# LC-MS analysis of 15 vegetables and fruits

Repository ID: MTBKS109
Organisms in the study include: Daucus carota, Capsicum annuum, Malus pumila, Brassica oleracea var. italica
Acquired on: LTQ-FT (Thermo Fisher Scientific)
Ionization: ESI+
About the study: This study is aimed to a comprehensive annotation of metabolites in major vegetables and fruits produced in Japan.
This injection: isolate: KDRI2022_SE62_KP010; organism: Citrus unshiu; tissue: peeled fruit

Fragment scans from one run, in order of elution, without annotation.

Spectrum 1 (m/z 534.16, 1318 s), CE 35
516.80 [25] | 515.96 [6] | 498.79 [58] | 481.08 [3] | 336.98 [100] | 318.99 [9] | 301.01 [22] | 282.93 [8] | 255.00 [4]

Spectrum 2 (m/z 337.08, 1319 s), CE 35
319.19 [100] | 318.24 [35] | 301.05 [44] | 300.32 [12] | 291.11 [23] | 282.90 [70] | 255.02 [49] | 192.84 [17] | 144.89 [14] | 126.94 [37]

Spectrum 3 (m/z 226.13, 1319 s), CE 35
208.89 [100] | 208.24 [61] | 198.14 [4] | 190.08 [3] | 180.01 [7] | 166.18 [2] | 162.76 [16]

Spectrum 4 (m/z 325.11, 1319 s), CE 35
307.10 [4] | 306.23 [3] | 288.87 [10] | 278.92 [2] | 271.06 [3] | 269.16 [17] | 268.13 [100] | 220.20 [5] | 212.14 [3] | 162.89 [3]

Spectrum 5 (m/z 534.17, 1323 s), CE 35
516.57 [16] | 499.04 [38] | 498.25 [12] | 480.98 [4] | 337.04 [100] | 318.98 [16] | 301.10 [15] | 282.72 [4] | 254.96 [7] | 236.97 [3]

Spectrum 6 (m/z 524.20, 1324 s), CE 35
361.93 [3] | 181.97 [100] | 164.98 [18]

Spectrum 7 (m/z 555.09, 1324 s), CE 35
537.21 [3] | 393.08 [65] | 375.15 [100] | 357.11 [3]

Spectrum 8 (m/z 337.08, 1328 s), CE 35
319.22 [100] | 318.36 [54] | 300.87 [87] | 291.07 [20] | 282.95 [97] | 254.93 [62] | 174.14 [12] | 144.96 [15] | 126.90 [41] | 108.89 [15]

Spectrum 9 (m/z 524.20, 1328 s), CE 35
361.44 [2] | 343.96 [2] | 182.00 [100] | 164.96 [20]

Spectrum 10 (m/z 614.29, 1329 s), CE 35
567.94 [41] | 550.38 [46] | 485.31 [100] | 484.53 [99] | 478.12 [40] | 422.00 [50] | 406.22 [75] | 395.23 [51] | 356.18 [68] | 355.25 [54]

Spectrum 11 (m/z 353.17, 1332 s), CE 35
322.16 [100] | 310.15 [51] | 292.24 [2] | 191.08 [63] | 159.99 [55] | 148.02 [11]

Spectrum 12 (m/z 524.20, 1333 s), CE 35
344.19 [2] | 182.02 [100] | 164.93 [13]

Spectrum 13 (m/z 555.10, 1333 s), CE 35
537.20 [5] | 393.17 [63] | 375.07 [100] | 357.16 [6]

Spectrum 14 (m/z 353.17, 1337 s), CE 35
322.17 [100] | 310.12 [50] | 190.98 [56] | 159.99 [49] | 147.93 [10]

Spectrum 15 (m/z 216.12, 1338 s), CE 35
198.04 [100] | 125.91 [25]

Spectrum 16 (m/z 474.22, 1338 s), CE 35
457.23 [23] | 456.16 [100] | 429.29 [51] | 428.21 [23] | 393.07 [36] | 342.28 [26] | 324.86 [23] | 311.69 [60] | 294.01 [46] | 288.76 [21]

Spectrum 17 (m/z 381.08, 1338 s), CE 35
363.18 [100] | 362.31 [82] | 353.19 [26] | 337.09 [15] | 335.21 [34] | 319.09 [20] | 290.75 [22] | 249.12 [76] | 218.98 [85] | 200.92 [70]

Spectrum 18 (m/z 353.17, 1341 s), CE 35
335.22 [3] | 322.09 [100] | 310.13 [51] | 292.07 [2] | 191.06 [59] | 159.97 [49] | 148.00 [12]

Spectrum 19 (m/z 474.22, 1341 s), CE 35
457.20 [22] | 456.24 [100] | 393.65 [24] | 384.22 [21] | 327.45 [21] | 324.79 [30] | 321.86 [25] | 311.64 [41] | 293.94 [47] | 289.29 [30]

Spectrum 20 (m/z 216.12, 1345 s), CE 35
198.04 [100] | 125.97 [24]

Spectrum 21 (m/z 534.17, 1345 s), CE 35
516.27 [24] | 515.05 [7] | 498.97 [36] | 498.30 [5] | 362.12 [8] | 336.99 [100] | 319.09 [15] | 308.12 [5] | 300.96 [17] | 280.96 [4]

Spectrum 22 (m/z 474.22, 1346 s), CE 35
456.27 [100] | 433.01 [33] | 427.94 [40] | 412.62 [69] | 342.36 [34] | 312.45 [32] | 311.53 [57] | 294.18 [52] | 289.12 [34] | 263.21 [33]

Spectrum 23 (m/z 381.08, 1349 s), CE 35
372.22 [23] | 363.20 [84] | 362.16 [76] | 353.29 [25] | 337.14 [22] | 335.57 [21] | 290.90 [21] | 249.21 [68] | 218.98 [95] | 201.03 [100]

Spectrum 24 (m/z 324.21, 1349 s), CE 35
306.19 [4] | 268.16 [100] | 212.03 [3]

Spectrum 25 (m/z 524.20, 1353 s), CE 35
361.77 [2] | 344.24 [4] | 182.06 [100] | 165.05 [13]

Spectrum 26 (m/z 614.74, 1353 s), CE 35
583.14 [21] | 518.70 [47] | 485.10 [100] | 452.19 [39] | 423.15 [73] | 421.99 [30] | 406.25 [23] | 357.35 [26] | 355.24 [30] | 353.37 [32]

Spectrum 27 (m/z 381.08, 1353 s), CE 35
363.17 [100] | 362.17 [36] | 353.26 [16] | 344.56 [15] | 337.10 [41] | 321.34 [16] | 249.16 [60] | 218.99 [90] | 200.88 [82] | 178.98 [21]

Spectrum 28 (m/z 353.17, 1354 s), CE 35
323.16 [100] | 322.25 [13] | 311.17 [47] | 310.20 [10] | 192.09 [42] | 191.04 [27] | 160.99 [34] | 159.99 [26] | 149.02 [7] | 147.97 [7]

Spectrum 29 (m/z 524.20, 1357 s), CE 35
395.42 [2] | 181.99 [100] | 164.93 [10]

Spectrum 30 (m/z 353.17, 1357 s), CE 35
323.14 [100] | 322.11 [10] | 311.14 [49] | 310.24 [12] | 192.03 [37] | 191.05 [26] | 160.97 [35] | 159.94 [24] | 149.03 [6] | 147.98 [7]

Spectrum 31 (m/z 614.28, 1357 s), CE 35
596.31 [28] | 595.58 [38] | 572.92 [18] | 485.29 [100] | 434.40 [50] | 429.39 [18] | 396.92 [37] | 356.15 [42] | 355.13 [43] | 226.11 [19]

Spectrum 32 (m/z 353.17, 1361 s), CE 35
322.21 [100] | 310.19 [56] | 292.03 [2] | 191.09 [60] | 159.99 [54] | 148.04 [11]

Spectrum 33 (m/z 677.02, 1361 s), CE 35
659.14 [75] | 641.55 [100] | 539.40 [76] | 515.42 [94] | 453.09 [34] | 385.29 [67] | 359.36 [92] | 357.18 [46] | 334.37 [66] | 213.18 [30]

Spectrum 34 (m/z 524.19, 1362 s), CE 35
362.04 [5] | 360.49 [3] | 343.95 [5] | 181.98 [100] | 165.03 [15]

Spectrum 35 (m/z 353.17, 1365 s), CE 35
322.09 [100] | 310.13 [47] | 191.07 [54] | 159.96 [45] | 148.04 [10]

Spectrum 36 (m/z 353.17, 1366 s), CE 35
323.18 [100] | 322.26 [14] | 311.14 [51] | 310.12 [10] | 192.11 [44] | 190.97 [22] | 160.99 [32] | 160.01 [28] | 149.00 [7] | 148.04 [8]

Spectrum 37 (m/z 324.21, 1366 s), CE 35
306.11 [5] | 268.13 [100] | 250.16 [2] | 212.13 [4]

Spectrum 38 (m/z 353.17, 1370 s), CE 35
322.18 [100] | 310.20 [52] | 191.05 [59] | 160.03 [48] | 148.05 [11]

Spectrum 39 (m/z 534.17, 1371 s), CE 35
516.34 [11] | 498.73 [20] | 481.06 [5] | 371.67 [6] | 354.81 [42] | 337.00 [100] | 318.96 [26] | 300.93 [5] | 291.17 [4] | 192.88 [7]

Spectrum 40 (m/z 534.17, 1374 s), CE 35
516.51 [12] | 498.70 [21] | 480.88 [4] | 355.05 [22] | 354.42 [21] | 336.95 [100] | 336.31 [10] | 319.05 [18] | 318.45 [5] | 192.88 [9]

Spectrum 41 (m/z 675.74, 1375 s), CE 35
658.52 [25] | 656.76 [39] | 639.30 [22] | 613.74 [51] | 606.71 [23] | 567.13 [15] | 538.99 [31] | 483.13 [100] | 476.25 [42] | 465.37 [10]

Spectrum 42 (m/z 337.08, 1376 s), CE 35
319.18 [100] | 318.41 [17] | 301.08 [10] | 291.01 [18] | 273.05 [7] | 192.94 [22] | 174.82 [24] | 144.98 [11] | 126.91 [28] | 96.86 [6]

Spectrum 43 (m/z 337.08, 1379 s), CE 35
319.05 [100] | 318.35 [15] | 301.09 [17] | 290.91 [18] | 273.01 [7] | 192.95 [21] | 174.85 [25] | 146.98 [8] | 145.01 [10] | 126.96 [27]

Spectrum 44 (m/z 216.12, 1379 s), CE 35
198.05 [100] | 126.02 [25]

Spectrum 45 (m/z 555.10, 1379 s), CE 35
393.06 [100] | 375.12 [12]

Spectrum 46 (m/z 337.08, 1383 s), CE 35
319.16 [100] | 318.43 [25] | 301.08 [12] | 291.15 [15] | 290.52 [6] | 273.00 [8] | 192.77 [20] | 174.81 [17] | 144.89 [10] | 126.90 [26]

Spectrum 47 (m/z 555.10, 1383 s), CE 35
393.07 [100] | 375.06 [9]

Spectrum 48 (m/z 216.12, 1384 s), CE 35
198.03 [100] | 125.97 [28]

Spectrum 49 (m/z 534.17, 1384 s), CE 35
519.31 [100] | 499.96 [41] | 355.71 [51] | 354.89 [46] | 338.05 [60] | 337.32 [40] | 336.52 [16] | 319.94 [40] | 319.00 [27] | 281.01 [17]

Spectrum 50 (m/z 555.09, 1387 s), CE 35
393.05 [100] | 375.13 [7]

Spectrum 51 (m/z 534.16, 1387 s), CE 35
519.21 [99] | 499.91 [66] | 355.85 [69] | 354.85 [95] | 337.95 [100] | 336.90 [77] | 320.04 [59] | 319.06 [30] | 281.05 [55] | 267.12 [31]

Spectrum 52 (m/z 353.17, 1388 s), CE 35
323.15 [100] | 322.28 [12] | 311.13 [55] | 310.12 [13] | 192.09 [43] | 191.08 [29] | 161.05 [33] | 159.99 [27] | 149.04 [9] | 147.92 [7]

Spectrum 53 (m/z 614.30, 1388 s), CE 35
598.17 [35] | 596.47 [78] | 570.14 [16] | 568.06 [28] | 499.04 [22] | 485.26 [100] | 484.07 [26] | 468.23 [26] | 449.43 [26] | 353.15 [31]

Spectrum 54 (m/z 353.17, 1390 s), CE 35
322.13 [100] | 310.16 [63] | 191.06 [63] | 159.97 [47] | 148.01 [12]

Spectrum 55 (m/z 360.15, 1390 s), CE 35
350.76 [10] | 342.92 [47] | 342.16 [100] | 332.25 [31] | 324.96 [82] | 324.23 [22] | 288.85 [15] | 234.17 [17] | 228.10 [12] | 198.04 [10]

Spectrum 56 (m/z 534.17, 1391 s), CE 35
519.31 [66] | 499.93 [24] | 355.68 [46] | 354.65 [61] | 338.00 [100] | 336.99 [72] | 319.97 [43] | 318.79 [22] | 281.05 [22] | 267.15 [20]

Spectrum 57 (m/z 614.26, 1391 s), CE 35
596.13 [83] | 521.05 [35] | 485.32 [51] | 484.71 [36] | 466.69 [62] | 421.99 [26] | 413.54 [59] | 368.51 [22] | 355.15 [28] | 307.33 [100]

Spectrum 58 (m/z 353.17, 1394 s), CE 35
322.11 [100] | 310.14 [53] | 292.17 [2] | 191.01 [61] | 160.07 [57] | 148.05 [12]

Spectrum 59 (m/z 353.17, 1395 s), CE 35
323.14 [100] | 322.19 [12] | 311.15 [49] | 310.26 [11] | 192.10 [47] | 191.00 [28] | 161.04 [33] | 159.98 [25] | 149.09 [5] | 148.05 [5]

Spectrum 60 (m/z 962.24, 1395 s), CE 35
454.98 [100]

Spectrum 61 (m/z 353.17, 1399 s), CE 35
335.11 [3] | 322.22 [100] | 310.17 [58] | 191.02 [56] | 159.95 [55] | 147.97 [10]

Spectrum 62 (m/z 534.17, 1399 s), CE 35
516.81 [9] | 516.15 [5] | 498.79 [25] | 481.26 [5] | 354.92 [40] | 354.27 [16] | 336.89 [100] | 318.98 [38] | 300.73 [4] | 192.90 [10]

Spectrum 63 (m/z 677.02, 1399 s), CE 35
658.35 [100] | 631.45 [28] | 615.97 [47] | 604.37 [21] | 572.03 [18] | 533.37 [31] | 515.41 [21] | 431.30 [42] | 417.04 [38] | 319.04 [32]

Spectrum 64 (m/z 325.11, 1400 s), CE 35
307.11 [3] | 306.21 [3] | 288.89 [9] | 271.09 [3] | 269.16 [20] | 268.14 [100] | 212.11 [3]

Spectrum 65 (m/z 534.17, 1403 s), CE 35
516.98 [4] | 516.32 [8] | 498.70 [27] | 497.90 [12] | 354.88 [23] | 354.08 [11] | 336.87 [100] | 319.00 [32] | 301.08 [6] | 192.80 [6]

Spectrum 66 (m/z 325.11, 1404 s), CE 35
307.16 [3] | 288.74 [10] | 270.98 [2] | 269.15 [19] | 268.16 [100] | 212.02 [3]

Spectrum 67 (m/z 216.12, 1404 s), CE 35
198.02 [100] | 155.99 [3] | 125.96 [27]

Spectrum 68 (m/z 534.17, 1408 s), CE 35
516.81 [16] | 515.93 [11] | 498.75 [60] | 498.06 [21] | 354.91 [10] | 354.29 [9] | 336.92 [100] | 319.01 [35] | 300.99 [8] | 192.90 [6]

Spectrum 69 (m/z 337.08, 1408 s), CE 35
319.25 [100] | 318.61 [67] | 301.12 [36] | 290.96 [29] | 282.81 [12] | 192.90 [20] | 174.82 [21] | 144.80 [13] | 126.88 [23] | 96.91 [14]

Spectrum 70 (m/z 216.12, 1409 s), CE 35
198.04 [100] | 155.94 [2] | 126.00 [27]

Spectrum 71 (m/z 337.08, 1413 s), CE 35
327.29 [7] | 319.07 [100] | 318.40 [35] | 300.93 [19] | 291.22 [14] | 277.05 [7] | 207.08 [9] | 192.93 [11] | 144.76 [11] | 126.98 [19]

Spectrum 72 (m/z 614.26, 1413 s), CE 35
605.26 [59] | 596.39 [100] | 590.87 [45] | 573.01 [31] | 485.46 [36] | 484.76 [28] | 451.26 [37] | 439.41 [25] | 356.18 [94] | 232.16 [26]

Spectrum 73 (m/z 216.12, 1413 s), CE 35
198.05 [100] | 125.93 [27]

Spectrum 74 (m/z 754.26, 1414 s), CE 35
736.61 [47] | 718.88 [100] | 717.78 [60] | 716.11 [53] | 690.48 [42] | 663.36 [52] | 586.79 [79] | 528.30 [41] | 454.88 [62] | 323.23 [43]

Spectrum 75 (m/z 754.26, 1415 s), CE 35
718.80 [100] | 695.28 [38] | 681.83 [22] | 633.69 [27] | 586.97 [24] | 528.39 [26] | 454.76 [34] | 396.89 [20] | 313.31 [15] | 265.06 [20]

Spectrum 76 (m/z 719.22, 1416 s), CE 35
701.21 [25] | 673.38 [100] | 557.24 [23] | 545.23 [23] | 529.16 [30] | 527.26 [43] | 454.57 [45] | 426.93 [18] | 348.18 [42] | 255.06 [25]

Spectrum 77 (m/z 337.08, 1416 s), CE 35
327.46 [8] | 319.08 [100] | 318.40 [31] | 301.09 [23] | 291.16 [21] | 273.14 [8] | 207.00 [14] | 192.88 [15] | 144.91 [9] | 126.91 [15]

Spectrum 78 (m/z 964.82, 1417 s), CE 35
835.28 [18] | 817.51 [100] | 669.35 [16] | 642.22 [23] | 612.75 [16]

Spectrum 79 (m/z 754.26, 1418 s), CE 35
718.39 [100] | 700.59 [18] | 586.53 [43] | 574.22 [47] | 495.88 [19] | 454.63 [54] | 418.70 [19] | 396.63 [23] | 322.94 [16] | 322.25 [15]

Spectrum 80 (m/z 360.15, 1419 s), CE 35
351.01 [11] | 343.04 [35] | 342.15 [100] | 332.30 [26] | 324.80 [61] | 253.91 [9] | 234.14 [9] | 228.11 [19] | 198.01 [10] | 179.96 [20]

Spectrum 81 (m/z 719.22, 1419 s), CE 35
700.94 [16] | 699.60 [20] | 657.92 [53] | 587.26 [55] | 556.47 [21] | 454.82 [50] | 401.20 [24] | 377.30 [22] | 351.50 [75] | 328.40 [100]

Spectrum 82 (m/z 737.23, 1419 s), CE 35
701.14 [64] | 693.72 [76] | 675.22 [69] | 622.43 [100] | 617.01 [61] | 586.37 [47] | 556.49 [79] | 478.80 [87] | 439.45 [100] | 322.81 [37]

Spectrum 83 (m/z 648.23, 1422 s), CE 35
499.06 [6] | 486.08 [95] | 481.11 [11] | 467.95 [13] | 462.93 [5] | 445.06 [6] | 337.02 [100] | 318.95 [44] | 301.11 [12] | 192.96 [11]

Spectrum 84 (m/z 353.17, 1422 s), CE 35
335.10 [4] | 322.13 [100] | 310.13 [49] | 307.10 [2] | 191.08 [54] | 159.95 [54] | 147.96 [11]

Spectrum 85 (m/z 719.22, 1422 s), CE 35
701.61 [45] | 587.38 [49] | 582.43 [27] | 538.93 [38] | 538.06 [30] | 459.99 [40] | 457.06 [26] | 454.77 [100] | 437.10 [45] | 322.85 [49]

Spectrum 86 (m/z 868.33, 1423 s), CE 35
718.57 [18] | 586.95 [46] | 550.56 [15] | 455.05 [13] | 454.44 [56] | 418.80 [20] | 322.91 [100] | 322.23 [28] | 264.87 [28] | 255.04 [28]

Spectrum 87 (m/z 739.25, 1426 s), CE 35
606.71 [100] | 592.50 [39] | 559.27 [83] | 495.01 [36] | 474.59 [60] | 416.90 [53] | 396.81 [44] | 353.31 [39] | 324.87 [36] | 284.73 [69]

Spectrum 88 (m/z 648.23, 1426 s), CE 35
486.09 [50] | 481.13 [5] | 468.22 [6] | 445.01 [5] | 336.95 [100] | 319.04 [32] | 301.09 [6] | 291.08 [4] | 272.99 [4] | 192.82 [10]

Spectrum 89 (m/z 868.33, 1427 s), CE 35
718.28 [16] | 609.20 [11] | 586.76 [47] | 454.78 [86] | 418.86 [48] | 396.73 [31] | 322.94 [100] | 272.49 [13] | 264.73 [34] | 254.90 [21]

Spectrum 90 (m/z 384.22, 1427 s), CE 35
367.10 [4] | 366.27 [17] | 353.81 [3] | 348.12 [4] | 339.15 [4] | 278.44 [4] | 253.01 [4] | 222.24 [6] | 155.97 [4] | 132.05 [100]

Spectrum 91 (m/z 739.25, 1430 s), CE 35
606.64 [100] | 589.10 [28] | 474.53 [40] | 457.15 [39] | 454.76 [54] | 417.10 [46] | 416.43 [63] | 325.12 [20] | 322.83 [54] | 284.82 [73]

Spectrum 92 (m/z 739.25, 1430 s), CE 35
704.65 [37] | 656.14 [52] | 648.22 [42] | 611.32 [69] | 606.75 [100] | 563.46 [33] | 560.66 [49] | 517.09 [55] | 416.82 [61] | 284.64 [55]

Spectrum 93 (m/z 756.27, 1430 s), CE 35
738.85 [100] | 617.32 [64] | 606.76 [28] | 588.57 [32] | 587.79 [64] | 585.72 [29] | 474.83 [28] | 455.73 [27] | 416.60 [31] | 324.03 [30]

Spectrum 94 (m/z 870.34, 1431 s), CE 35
738.90 [67] | 606.89 [100] | 474.70 [74] | 457.03 [27] | 454.86 [33] | 418.65 [21] | 416.92 [69] | 325.09 [71] | 322.85 [78] | 284.94 [86]

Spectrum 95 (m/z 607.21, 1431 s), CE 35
589.16 [54] | 474.78 [100] | 457.06 [35] | 427.03 [35] | 361.17 [21] | 336.85 [18] | 324.73 [28] | 322.90 [51] | 284.90 [65] | 254.84 [30]

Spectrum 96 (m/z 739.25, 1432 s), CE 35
606.97 [100] | 588.98 [20] | 474.81 [20] | 457.01 [19] | 454.61 [18] | 416.92 [29] | 343.27 [15] | 324.91 [28] | 322.76 [56] | 284.87 [47]

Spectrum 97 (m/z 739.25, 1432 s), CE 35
606.82 [100] | 588.81 [55] | 586.73 [29] | 533.15 [43] | 474.59 [67] | 454.57 [93] | 417.15 [85] | 397.13 [38] | 330.16 [59] | 285.16 [35]

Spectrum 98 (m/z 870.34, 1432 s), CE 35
738.92 [56] | 606.76 [67] | 475.15 [36] | 474.53 [30] | 457.11 [52] | 454.73 [24] | 416.99 [68] | 325.13 [35] | 322.91 [100] | 284.85 [86]

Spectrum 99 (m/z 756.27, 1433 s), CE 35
738.68 [100] | 737.14 [23] | 719.94 [28] | 606.66 [74] | 605.54 [14] | 551.15 [97] | 468.38 [10] | 416.97 [11] | 360.92 [13] | 239.22 [24]

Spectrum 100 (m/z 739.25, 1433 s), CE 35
724.44 [74] | 650.24 [69] | 459.73 [100] | 324.68 [51] | 255.33 [91]
